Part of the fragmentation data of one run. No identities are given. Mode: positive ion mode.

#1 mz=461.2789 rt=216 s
461.278:100; 342.059:15; 458.768:13; 216.091:11; 374.699:10; 362.887:9; 418.251:9; 256.127:9; 428.268:9; 443.249:9; 186.121:9; 278.107:9; 275.233:8; 333.055:8; 362.138:8; 431.029:8; 441.229:8; 129.067:8; 130.099:8; 353.099:8; 440.744:7; 365.107:7; 172.073:6; 346.120:6; 147.122:6

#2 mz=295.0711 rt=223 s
159.028:100; 217.068:17; 277.067:13; 162.074:11; 160.028:11; 252.985:10; 287.000:9; 206.985:9; 216.114:8; 271.004:8; 226.004:8; 131.018:8; 240.022:7; 149.040:7; 152.977:7; 233.981:7; 214.945:7; 193.002:7; 102.054:6; 280.140:6; 216.979:6; 163.977:6; 265.047:5; 232.989:5

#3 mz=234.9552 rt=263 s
216.939:100; 198.930:68; 140.914:16; 222.947:15; 180.920:15; 232.950:15; 208.930:13; 125.941:13; 191.949:12; 132.907:10; 213.928:10; 195.914:9; 200.928:9; 138.928:8; 185.915:8; 117.964:7; 173.923:7; 176.895:7; 136.926:7; 164.929:7; 183.920:7; 231.917:7; 230.928:7; 155.924:6; 165.919:6; 194.912:6; 159.020:6; 152.957:6

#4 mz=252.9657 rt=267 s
234.949:100; 198.929:53; 216.941:48; 217.936:15; 163.965:14; 235.948:14; 120.958:13; 203.917:13; 174.969:12; 237.941:11; 218.930:10; 212.919:10; 169.952:9; 232.930:9; 236.946:9; 208.931:9; 239.926:8; 170.966:8; 190.907:8; 227.956:8; 136.953:8; 167.004:8; 244.929:8; 155.978:7; 181.928:7; 221.930:7; 194.960:7; 182.913:7

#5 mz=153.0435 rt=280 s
128.987:100; 110.975:61; 146.995:47; 119.017:43; 153.040:34; 110.014:25; 100.992:17; 128.023:16; 110.037:14; 145.024:13; 136.013:10; 129.989:9; 106.018:8; 137.834:7; 131.001:7; 135.032:7; 136.038:7; 127.006:7; 133.005:6; 87.010:6; 111.983:5

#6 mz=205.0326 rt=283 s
114.997:100; 133.008:68; 177.035:23; 187.012:22; 110.973:13; 114.976:12; 169.007:12; 100.990:11; 151.016:11; 110.013:10; 144.095:9; 113.020:8; 161.004:8; 142.990:8; 205.032:7; 114.024:7; 131.015:7; 152.997:7; 146.023:6; 134.007:6; 139.021:6; 156.984:6; 159.023:6; 129.166:6; 95.006:5; 153.043:5; 172.967:5; 113.963:5

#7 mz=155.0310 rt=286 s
128.988:100; 146.997:51; 110.976:48; 119.019:39; 110.013:31; 128.023:28; 153.041:20; 100.991:13; 145.016:8; 110.037:8; 136.013:7; 121.015:6; 129.982:6; 134.945:5; 111.983:5; 137.017:5; 87.014:5; 97.977:4; 47.983:4

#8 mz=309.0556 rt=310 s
219.018:100; 237.025:66; 173.012:47; 128.988:47; 191.024:36; 146.998:29; 216.941:25; 100.991:20; 174.987:18; 238.026:17; 288.965:17; 234.948:15; 155.006:13; 198.926:11; 270.945:11; 255.042:11; 217.061:10; 201.007:10; 262.092:9; 225.972:9; 118.970:9; 208.974:9; 212.272:9; 260.913:8; 129.998:8; 156.010:8; 183.955:8; 235.967:8

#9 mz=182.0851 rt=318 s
136.077:100; 165.054:66; 123.044:55; 119.049:33; 137.076:23; 147.044:18; 91.057:12; 107.048:12; 133.983:12; 134.979:11; 134.943:11; 116.929:10; 121.992:9; 166.054:8; 126.111:7; 165.015:7; 93.974:7; 103.050:7; 118.067:7; 120.051:7; 147.118:7; 127.012:6; 138.011:6; 120.950:6; 146.998:6; 88.951:6; 95.044:6; 164.979:6

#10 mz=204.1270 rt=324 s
204.124:100; 145.050:25; 144.105:11; 133.007:6; 128.991:6; 114.998:5; 180.991:5; 104.960:5; 162.971:5; 110.976:4; 129.079:4; 146.053:4; 115.051:4; 146.973:4; 155.922:4; 184.964:3; 98.970:3; 110.996:3; 161.007:3; 118.964:3; 131.011:3; 151.014:3; 128.027:3; 142.995:3; 174.988:2; 124.034:2; 157.034:2; 85.027:2

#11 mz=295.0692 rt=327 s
205.029:100; 133.008:49; 114.998:42; 177.035:30; 169.006:26; 223.039:26; 139.023:22; 187.015:22; 203.043:19; 151.016:18; 175.045:16; 222.053:13; 157.036:11; 159.026:11; 234.954:11; 158.030:10; 221.051:10; 149.035:10; 129.034:10; 141.018:9; 206.032:8; 195.050:8; 147.122:8; 170.012:7; 142.010:7; 180.064:7; 207.004:7; 196.995:6

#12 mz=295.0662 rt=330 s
205.029:100; 133.007:49; 177.036:36; 223.042:25; 151.022:24; 159.023:24; 114.998:23; 175.047:18; 157.033:15; 187.012:15; 222.056:15; 169.008:14; 203.041:12; 204.054:12; 176.049:11; 206.030:11; 113.012:10; 207.001:9; 223.891:8; 225.005:7; 142.036:7; 221.055:7; 248.015:7; 139.023:7; 128.985:7; 134.008:7; 158.042:7; 278.147:6

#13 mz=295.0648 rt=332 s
205.029:100; 133.008:27; 177.032:25; 187.016:22; 157.033:20; 159.030:20; 203.040:17; 169.009:16; 175.048:16; 223.035:16; 151.018:16; 114.996:12; 206.998:12; 116.001:11; 221.050:10; 128.989:10; 204.047:9; 149.035:9; 134.974:9; 176.052:8; 187.962:8; 161.929:8; 185.032:8; 64.028:8; 190.954:8; 225.009:8; 222.055:8; 137.043:7

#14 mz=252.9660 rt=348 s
234.951:100; 198.931:87; 216.939:61; 236.952:27; 252.966:15; 217.939:15; 154.958:14; 235.951:13; 163.960:13; 180.922:11; 200.917:11; 173.924:11; 164.918:9; 145.948:9; 186.906:8; 185.899:8; 194.906:8; 194.977:8; 211.124:8; 169.007:8; 227.933:8; 132.900:8; 182.932:8; 201.914:8; 219.019:8; 200.941:7; 203.919:7; 167.998:6

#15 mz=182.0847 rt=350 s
136.075:100; 165.056:50; 119.049:28; 95.048:26; 123.046:22; 116.932:20; 147.044:20; 182.081:17; 107.053:17; 97.957:15; 91.054:14; 124.974:13; 92.056:13; 134.942:12; 120.054:12; 133.981:12; 106.964:11; 174.992:10; 124.047:10; 138.965:9; 115.968:8; 164.974:7; 136.018:7; 138.933:7; 109.066:7; 118.064:6; 98.973:6; 166.958:6

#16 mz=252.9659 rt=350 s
234.951:100; 216.942:99; 198.933:77; 235.950:21; 252.963:21; 199.932:19; 218.928:19; 218.944:18; 180.923:14; 195.911:13; 212.917:13; 121.988:12; 140.002:11; 218.938:11; 217.941:10; 156.964:10; 224.907:10; 194.905:9; 192.972:9; 146.923:9; 210.979:9; 230.925:9; 228.985:9; 204.905:8; 167.997:8; 212.113:8; 145.946:8; 191.924:8

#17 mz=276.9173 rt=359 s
234.950:100; 216.942:50; 198.930:25; 257.972:13; 180.921:13; 236.947:13; 199.931:13; 256.918:13; 252.969:12; 134.939:11; 218.946:11; 180.952:11; 258.948:11; 217.941:11; 186.923:10; 190.987:9; 235.952:9; 238.951:9; 224.889:9; 200.924:8; 182.937:8; 242.897:8; 264.977:8; 223.927:8; 236.973:8; 252.920:8; 202.951:7; 227.963:7

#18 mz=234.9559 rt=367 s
198.932:100; 216.941:56; 214.922:21; 170.962:17; 208.926:16; 178.926:15; 182.944:15; 183.909:15; 180.919:13; 199.931:13; 196.964:13; 184.947:12; 200.926:12; 140.920:12; 141.040:11; 197.014:11; 201.928:10; 124.074:9; 161.970:9; 94.003:9; 149.989:9; 164.921:9; 185.962:9; 204.035:9; 213.938:9; 216.052:9; 140.969:9; 212.920:8

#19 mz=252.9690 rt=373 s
216.942:100; 234.950:83; 198.929:77; 235.948:21; 218.939:16; 180.917:12; 206.986:12; 140.915:11; 174.996:11; 158.932:10; 199.930:10; 156.977:10; 180.996:10; 217.935:10; 236.936:10; 203.924:9; 206.953:9; 215.015:9; 112.993:8; 238.920:8; 163.960:8; 212.922:8; 230.928:8; 198.969:8; 248.943:8; 239.933:7; 214.929:7; 221.919:7

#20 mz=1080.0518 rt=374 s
159.028:100; 160.025:16; 943.984:12; 177.044:7; 159.170:5

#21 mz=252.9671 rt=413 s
234.948:100; 216.941:89; 198.930:64; 235.945:17; 217.940:16; 172.969:16; 185.908:14; 163.963:13; 218.943:12; 140.915:11; 200.921:11; 232.941:10; 236.947:9; 158.928:9; 120.949:8; 208.932:8; 214.926:7; 251.093:7; 127.940:6; 155.960:6; 199.932:6; 205.916:6; 248.949:6; 194.909:6; 212.922:6; 176.939:5; 213.916:5; 180.917:5

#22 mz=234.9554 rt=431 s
216.940:100; 198.930:87; 208.928:47; 199.922:39; 182.914:22; 165.943:22; 218.934:21; 140.923:20; 185.926:19; 178.912:18; 180.924:17; 196.938:17; 200.919:17; 148.922:16; 214.915:15; 166.905:15; 230.940:14; 132.957:14; 158.924:14; 212.923:14; 213.923:14; 216.990:14; 156.972:14; 175.054:14; 106.974:13; 143.948:13; 166.974:13; 147.033:13

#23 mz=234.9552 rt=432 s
198.931:100; 234.951:75; 216.937:53; 191.945:15; 180.921:13; 195.917:13; 214.948:12; 199.929:11; 169.930:11; 217.940:11; 208.922:10; 133.915:10; 158.929:10; 165.951:9; 156.128:8; 230.939:8; 110.975:8; 194.905:8; 146.915:8; 201.916:8; 168.920:7; 196.923:7; 213.939:7; 219.964:7; 161.052:7; 182.944:7; 185.905:7; 168.982:7

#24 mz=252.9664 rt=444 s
234.950:100; 216.941:86; 198.928:69; 236.949:20; 218.939:13; 154.961:10; 214.919:10; 230.931:10; 138.965:10; 158.926:9; 217.936:9; 240.946:9; 199.969:8; 235.947:8; 203.907:8; 222.923:8; 186.925:7; 200.938:7; 145.952:7; 232.934:7; 235.022:7; 239.932:7; 182.908:7; 196.947:7; 136.955:7; 194.909:7; 156.974:6; 209.001:6

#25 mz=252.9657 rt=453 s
216.941:100; 234.952:83; 198.931:46; 199.932:23; 230.929:18; 136.952:13; 218.935:11; 235.952:11; 227.007:11; 214.920:10; 217.937:10; 238.911:10; 239.933:10; 232.926:10; 123.961:9; 200.931:9; 120.956:8; 201.952:8; 122.023:8; 142.050:8; 164.964:7; 204.922:7; 236.952:7; 194.910:7; 235.929:7; 173.966:6; 172.972:6; 213.932:6

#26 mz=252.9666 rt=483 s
198.929:100; 216.941:80; 234.951:74; 252.964:49; 214.916:23; 180.924:21; 185.899:18; 230.923:17; 218.938:17; 235.947:16; 221.915:15; 199.925:14; 217.939:13; 239.935:13; 195.912:12; 203.916:11; 227.949:10; 236.948:9; 200.936:9; 165.982:9; 166.967:8; 174.959:8; 158.978:8; 170.970:8; 212.921:8; 159.010:7; 107.982:7; 193.915:7

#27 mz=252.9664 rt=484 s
234.951:100; 216.943:85; 198.931:65; 235.949:17; 217.940:15; 199.927:15; 221.931:12; 200.928:12; 194.916:12; 213.928:11; 230.932:11; 208.929:11; 163.964:11; 214.923:9; 145.959:9; 167.921:9; 174.996:9; 156.977:8; 236.947:8; 173.970:7; 164.978:7; 75.040:7; 89.041:7; 150.033:7; 180.919:6; 248.931:6; 196.916:6; 212.922:6

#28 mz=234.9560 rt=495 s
234.953:100; 198.928:89; 216.940:47; 217.936:31; 216.987:18; 213.927:17; 208.930:17; 180.920:15; 212.912:14; 185.906:13; 173.931:13; 214.916:13; 196.940:11; 119.094:10; 218.941:10; 199.926:10; 167.978:10; 228.966:10; 178.923:9; 174.952:9; 176.905:8; 221.932:8; 222.914:8; 230.940:8; 198.795:8; 140.915:8; 160.909:8; 186.996:8

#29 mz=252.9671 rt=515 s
234.951:100; 216.941:67; 198.929:65; 235.952:23; 236.949:16; 180.921:14; 200.936:13; 218.938:11; 156.977:11; 238.923:11; 208.924:10; 164.964:10; 231.935:10; 140.920:9; 199.925:9; 209.926:8; 217.935:8; 211.968:7; 160.906:7; 154.960:7; 241.955:7; 204.945:7; 214.928:6; 118.940:6; 203.922:6; 232.929:6; 158.934:5; 248.941:5

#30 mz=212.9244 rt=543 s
124.973:100; 133.980:68; 106.961:66; 97.959:50; 115.970:35; 88.954:34; 194.907:28; 142.986:21; 163.964:19; 118.937:18; 155.920:16; 134.978:15; 125.988:14; 136.948:14; 116.931:13; 182.936:13; 145.952:12; 127.942:12; 154.956:11; 119.932:11; 108.961:11; 138.944:11; 191.939:11; 156.968:10; 194.948:10; 137.945:9; 107.964:8; 144.987:8

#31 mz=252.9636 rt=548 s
234.949:100; 216.939:68; 198.929:55; 212.925:22; 214.914:21; 235.948:20; 252.962:20; 230.931:15; 217.935:14; 172.973:13; 195.911:11; 218.938:10; 232.927:10; 191.941:9; 200.926:9; 96.997:8; 143.981:8; 236.947:8; 188.906:8; 138.964:8; 173.917:8; 198.976:7; 212.896:7; 238.918:7; 185.899:7; 222.950:7; 137.943:6; 185.920:6

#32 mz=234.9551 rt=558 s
198.931:100; 234.952:72; 216.940:51; 213.926:25; 196.912:19; 158.929:17; 186.920:16; 231.946:15; 230.937:14; 232.928:14; 232.954:13; 180.918:13; 208.926:13; 133.905:12; 140.913:12; 191.938:12; 168.916:12; 214.916:11; 178.945:10; 129.016:9; 204.936:9; 222.932:9; 165.920:8; 176.904:8; 150.915:8; 166.946:8; 177.923:7; 203.911:7

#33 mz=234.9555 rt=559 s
216.943:100; 198.928:63; 180.917:24; 200.928:16; 199.928:16; 185.896:15; 191.936:13; 212.920:12; 194.909:12; 221.924:12; 195.920:12; 218.941:11; 213.920:10; 217.940:9; 146.927:9; 155.969:8; 205.936:8; 208.929:8; 185.917:8; 203.953:8; 184.938:8; 197.931:8; 152.945:8; 192.953:8; 197.998:7; 232.930:7; 177.900:7; 190.797:7

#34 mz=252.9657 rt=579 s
234.952:100; 216.941:62; 198.931:55; 217.940:17; 180.913:16; 230.927:16; 136.950:15; 218.941:15; 236.942:13; 235.954:12; 221.927:11; 232.928:11; 172.966:11; 212.918:11; 136.081:10; 195.916:10; 156.967:8; 200.925:8; 209.265:8; 229.944:7; 61.886:7; 158.921:7; 213.931:7; 137.962:6; 183.783:6; 163.968:6; 214.908:6; 173.933:6

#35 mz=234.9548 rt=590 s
234.951:100; 198.931:93; 216.939:48; 140.917:18; 200.934:14; 232.934:13; 208.929:12; 185.910:12; 218.956:11; 218.932:10; 217.937:10; 230.928:10; 195.915:10; 199.931:9; 195.841:7; 165.020:7; 176.903:7; 180.921:7; 179.930:7; 163.911:7; 194.963:7; 122.872:7; 186.922:7; 128.054:7; 146.058:7; 178.924:7; 194.905:7; 206.899:7

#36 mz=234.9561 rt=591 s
216.942:100; 198.928:90; 180.917:24; 208.927:24; 200.916:17; 174.949:16; 217.937:15; 122.966:13; 232.925:13; 213.921:12; 199.933:11; 218.927:11; 232.964:11; 186.944:9; 230.994:9; 214.917:9; 215.062:9; 223.921:9; 191.929:9; 129.046:9; 169.046:9; 231.901:9; 187.912:9; 203.912:8; 133.115:8; 146.921:8; 222.917:8; 163.926:8

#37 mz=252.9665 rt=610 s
234.953:100; 216.941:80; 198.929:64; 214.925:21; 235.955:18; 180.929:16; 217.941:16; 236.952:15; 221.920:15; 199.935:13; 216.988:12; 239.933:11; 203.045:9; 200.928:9; 180.912:9; 208.929:9; 212.928:8; 164.909:8; 249.015:8; 209.947:8; 136.943:8; 238.933:8; 239.905:8; 232.936:8; 207.953:7; 172.965:7; 145.956:7; 163.963:7

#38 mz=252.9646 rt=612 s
216.940:100; 234.951:72; 198.929:39; 235.951:22; 212.923:16; 236.946:14; 218.937:13; 230.926:12; 217.943:11; 180.924:10; 185.901:9; 158.931:9; 136.077:9; 137.051:9; 214.921:9; 138.968:8; 200.934:8; 54.980:7; 145.958:7; 154.953:6; 227.974:6; 152.925:6; 155.967:6; 199.923:6; 124.979:6; 165.977:6; 218.990:6; 140.913:6

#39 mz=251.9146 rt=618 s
198.930:100; 234.955:98; 216.941:94; 217.939:17; 235.950:16; 145.949:14; 164.981:14; 200.937:14; 236.939:14; 164.960:13; 163.961:13; 221.928:13; 230.934:12; 180.919:11; 232.930:10; 156.970:10; 154.963:9; 231.908:9; 162.940:9; 215.916:8; 212.933:8; 182.951:8; 199.929:7; 229.014:7; 241.920:7; 211.896:7; 165.049:7; 218.935:7

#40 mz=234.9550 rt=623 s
234.952:100; 198.929:78; 216.939:64; 180.921:20; 199.925:15; 191.946:12; 214.940:12; 197.952:11; 208.923:11; 218.940:10; 224.940:9; 140.921:9; 200.926:9; 158.920:9; 191.087:9; 183.955:8; 232.929:8; 112.052:7; 206.948:7; 157.904:7; 194.957:7; 176.897:7; 143.945:7; 173.045:7; 185.898:6; 213.930:6; 217.944:6; 164.927:6

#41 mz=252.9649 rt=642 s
234.952:100; 216.941:72; 198.929:44; 217.939:25; 235.949:13; 200.924:11; 221.923:10; 218.949:10; 180.916:10; 236.948:8; 214.918:8; 237.934:8; 172.967:7; 239.932:7; 181.920:6; 233.023:6; 176.939:6; 183.023:6; 173.972:6; 194.914:6; 199.941:6; 230.927:6; 136.941:6; 215.965:6; 231.040:5; 203.922:5; 163.963:4; 199.927:4

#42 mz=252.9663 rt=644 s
198.931:100; 216.940:85; 234.951:77; 236.944:21; 218.936:16; 172.967:14; 230.923:13; 235.947:11; 235.000:10; 138.964:10; 210.997:10; 140.919:9; 233.960:9; 163.966:8; 217.944:8; 232.927:8; 238.929:8; 136.941:8; 129.962:8; 246.811:8; 174.982:7; 239.925:7; 186.030:7; 197.911:7; 201.941:7; 221.923:7; 164.988:7; 180.915:7

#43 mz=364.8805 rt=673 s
129.102:100; 199.109:80; 155.078:77; 360.801:76; 244.172:75; 360.210:63; 136.063:57; 339.218:57; 183.074:55; 278.093:55; 213.124:54; 169.089:52; 258.144:51; 287.089:50; 362.149:49; 356.238:49; 342.161:47; 246.066:47; 284.817:44; 320.681:44; 360.704:43; 361.947:41; 362.878:41; 323.992:40; 361.800:40; 225.101:39; 344.016:39; 229.160:38

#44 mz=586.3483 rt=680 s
185.165:100; 436.737:70; 584.366:67; 244.129:58; 442.222:56; 169.097:56; 130.084:53; 213.159:50; 129.099:49; 454.215:44; 356.074:44; 239.052:40; 558.172:40; 494.026:38; 559.268:38; 458.788:37; 540.727:37; 420.203:37; 428.747:36; 305.155:36; 381.127:36; 497.217:36; 410.193:35; 424.915:35; 301.156:35; 499.662:35; 524.663:35; 167.038:34

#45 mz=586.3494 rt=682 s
185.165:100; 436.747:75; 213.162:58; 186.121:55; 437.739:54; 461.274:51; 346.174:50; 480.274:49; 186.171:48; 488.718:46; 437.235:45; 159.083:42; 551.231:42; 584.339:40; 137.049:39; 129.098:38; 185.098:38; 315.217:37; 358.179:37; 539.637:36; 363.076:34; 501.055:33; 564.515:32; 272.151:31; 460.050:31; 138.055:30; 379.017:30; 532.516:30

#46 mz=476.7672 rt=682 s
475.243:100; 110.069:64; 227.111:57; 387.194:55; 350.216:54; 169.067:51; 147.111:50; 212.100:48; 276.154:48; 200.135:47; 473.779:45; 166.060:43; 358.951:43; 233.047:40; 356.848:40; 447.241:40; 460.417:40; 380.800:39; 474.277:39; 220.103:39; 463.971:39; 149.026:38; 475.193:38; 359.682:38; 405.357:38; 420.392:38; 427.198:38; 390.816:37

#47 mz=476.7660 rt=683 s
476.759:100; 350.220:21; 237.134:19; 475.203:18; 474.236:17; 297.206:16; 471.524:16; 406.271:16; 258.151:14; 388.148:14; 313.103:13; 227.107:13; 226.151:13; 469.187:13; 473.754:12; 287.120:12; 425.257:12; 210.143:11; 224.064:11; 276.159:10; 333.115:10; 411.142:10; 316.019:10; 447.436:10; 411.848:10; 455.651:10; 464.959:10; 409.177:10

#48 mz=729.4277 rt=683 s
729.418:100; 430.235:50; 517.264:43; 262.142:32; 284.129:25; 371.154:19; 244.133:18; 431.233:18; 185.091:14; 358.183:14; 334.210:13; 334.173:13; 169.101:13; 209.093:13; 508.314:12; 285.128:12; 300.191:11; 726.350:11; 333.168:11; 499.242:11; 343.155:10; 430.847:10; 120.077:10; 174.043:9; 245.103:9; 695.817:9; 539.472:9; 596.321:9

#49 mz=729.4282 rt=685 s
213.157:100; 430.229:99; 262.146:82; 517.259:67; 630.342:60; 152.062:57; 587.632:56; 169.100:55; 556.138:54; 284.126:54; 256.126:53; 263.145:51; 689.426:50; 665.730:49; 147.119:48; 371.159:47; 497.914:46; 643.257:46; 257.139:46; 238.134:44; 526.473:44; 141.099:43; 198.129:43; 406.158:43; 530.248:43; 431.235:42; 630.094:42; 170.105:41

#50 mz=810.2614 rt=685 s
766.258:100; 767.258:41; 175.089:28; 768.240:19; 140.107:14; 427.090:14; 173.070:14; 419.111:13; 473.110:13; 254.136:12; 628.947:11; 769.261:11; 298.051:11; 177.022:10; 428.086:10; 748.245:10; 384.088:10; 741.636:10; 768.405:10; 206.059:10; 548.125:9; 300.036:9; 211.035:9; 338.779:9; 224.099:9; 624.393:9; 175.165:8; 364.103:8

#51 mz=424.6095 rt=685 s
254.134:100; 403.106:94; 173.076:48; 344.020:39; 318.045:29; 380.164:29; 295.033:27; 276.114:27; 141.100:26; 404.102:25; 225.005:24; 312.048:24; 286.985:23; 326.009:23; 152.049:22; 183.007:22; 365.094:22; 277.099:22; 396.084:22; 114.035:21; 350.100:21; 231.046:20; 309.074:20; 342.164:20; 378.015:20; 413.972:20; 113.078:20; 181.067:20

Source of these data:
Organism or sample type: Homo sapiens
Instrument: maXis
Study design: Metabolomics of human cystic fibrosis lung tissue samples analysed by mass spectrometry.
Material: lung tissue
Clinical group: cystic fibrosis
Method: maXis instrument
Data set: CysticFibrosis LungTissue
